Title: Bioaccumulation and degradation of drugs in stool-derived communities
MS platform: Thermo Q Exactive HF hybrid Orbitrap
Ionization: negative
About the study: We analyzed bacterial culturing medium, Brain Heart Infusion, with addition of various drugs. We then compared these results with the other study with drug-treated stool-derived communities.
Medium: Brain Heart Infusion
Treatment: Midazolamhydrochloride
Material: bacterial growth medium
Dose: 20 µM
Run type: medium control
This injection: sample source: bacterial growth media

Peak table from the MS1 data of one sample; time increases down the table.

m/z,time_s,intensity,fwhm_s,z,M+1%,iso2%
120.814,99,1.5e5,5,-,-,-
119.058,99,5.0e5,3,-,-,-
220.098,99,4.5e5,5,-,-,-
387.050,99,3.5e5,7,-,-,-
616.299,99,1.7e5,2,-,-,-
331.022,99,1.7e5,12,-,-,-
208.028,99,1.3e5,4,-,-,-
315.028,99,1.3e5,19,-,-,-
111.019,100,1.4e6,2,-,-,-
303.027,100,1.4e5,26,-,-,-
236.999,100,1.3e5,4,-,-,-
221.024,100,1.3e5,8,-,-,-
136.034,100,7.1e5,2,1,16,-
94.994,100,6.0e5,26,-,-,-
140.035,100,5.2e5,6,-,-,-
309.107,100,2.8e5,6,-,-,-
247.056,100,1.9e5,4,-,-,-
484.987,100,1.8e5,3,-,-,-
281.026,100,1.7e5,11,-,-,-
244.059,100,5.0e5,4,-,-,-
299.034,100,3.8e5,4,-,-,-
237.007,100,3.1e5,5,-,-,-
421.093,100,2.3e5,5,-,-,-
96.959,100,2.1e5,4,-,-,-
100.003,100,2.1e5,10,-,-,-
358.162,100,1.9e5,5,-,-,-
224.005,100,1.5e5,7,-,-,-
313.032,100,1.4e5,2,-,-,-
381.019,100,1.3e5,13,-,-,-
342.987,101,1.2e6,4,1,17,-
495.118,101,8.8e5,3,1,28,-
200.056,101,7.3e5,4,-,-,-
208.061,101,4.7e5,7,-,-,-
518.226,101,4.4e5,3,-,-,-
152.035,101,3.6e5,4,-,-,-
373.089,101,3.1e5,4,-,-,-
361.089,101,2.9e5,4,-,-,-
134.076,101,2.8e5,3,-,-,-
413.183,101,2.7e5,4,-,-,-
285.019,101,2.5e5,4,-,-,-
288.109,101,2.2e5,7,-,-,-
121.297,101,2.1e5,4,-,-,-
344.074,101,2.0e5,5,-,-,-
529.125,101,1.9e5,3,-,-,-
252.088,101,1.9e5,12,-,-,-
132.029,101,1.8e5,6,-,-,-
383.991,101,1.7e5,3,-,-,-
121.299,101,1.5e5,4,-,-,-
416.131,101,1.5e5,4,-,-,-
327.024,101,1.2e6,5,1,16,29
110.024,101,8.9e5,4,-,-,-
333.094,101,8.1e5,4,-,-,-
60.766,101,8.0e5,4,-,-,-
60.765,101,6.0e5,4,-,-,-
136.027,101,5.2e5,4,-,-,-
72.268,101,5.2e5,4,-,-,-
118.040,101,4.6e5,4,-,-,-
72.266,101,4.5e5,4,-,-,-
471.173,101,3.6e5,4,-,-,-
404.131,101,3.6e5,4,-,-,-
494.122,101,2.7e5,3,-,-,-
371.071,101,2.6e5,3,-,-,-
570.242,101,2.5e5,4,-,-,-
455.252,101,2.1e5,7,-,-,-
496.158,101,1.7e5,3,-,-,-
360.998,101,1.6e5,5,-,-,-
507.140,101,1.5e5,4,-,-,-
89.263,101,1.4e5,4,-,-,-
231.034,101,1.4e5,3,-,-,-
89.265,101,1.3e5,3,-,-,-
452.131,102,4.9e5,3,-,-,-
405.115,102,4.2e5,4,-,-,-
311.050,102,4.0e5,4,-,-,-
459.174,102,3.3e5,3,-,-,-
388.993,102,3.0e5,4,-,-,-
468.075,102,2.1e5,3,-,-,-
534.294,102,1.9e5,7,-,-,-
472.104,102,1.7e5,5,-,-,-
259.094,102,1.4e5,6,-,-,-
153.030,102,1.4e5,5,-,-,-
389.062,102,3.0e5,4,-,-,-
181.036,102,2.0e5,4,-,-,-
517.215,102,1.7e5,3,-,-,-
544.169,103,1.4e6,3,1,27,-
379.101,103,1.2e6,3,-,-,-
347.073,103,1.2e6,4,1,15,-
448.157,103,9.6e5,3,1,21,-
339.065,103,5.7e5,4,-,-,-
92.024,103,4.2e5,5,-,-,-
379.081,103,4.1e5,4,-,-,-
451.066,103,4.0e5,3,-,-,-
503.200,103,3.7e5,3,-,-,-
385.089,103,3.5e5,3,-,-,-
381.061,103,2.8e5,4,-,-,-
359.060,103,2.6e5,4,-,-,-
133.079,103,2.6e5,4,-,-,-
134.019,103,2.3e5,5,-,-,-
341.039,103,2.2e5,2,-,-,-
391.136,103,2.1e5,4,-,-,-
349.127,103,1.8e5,2,-,-,-
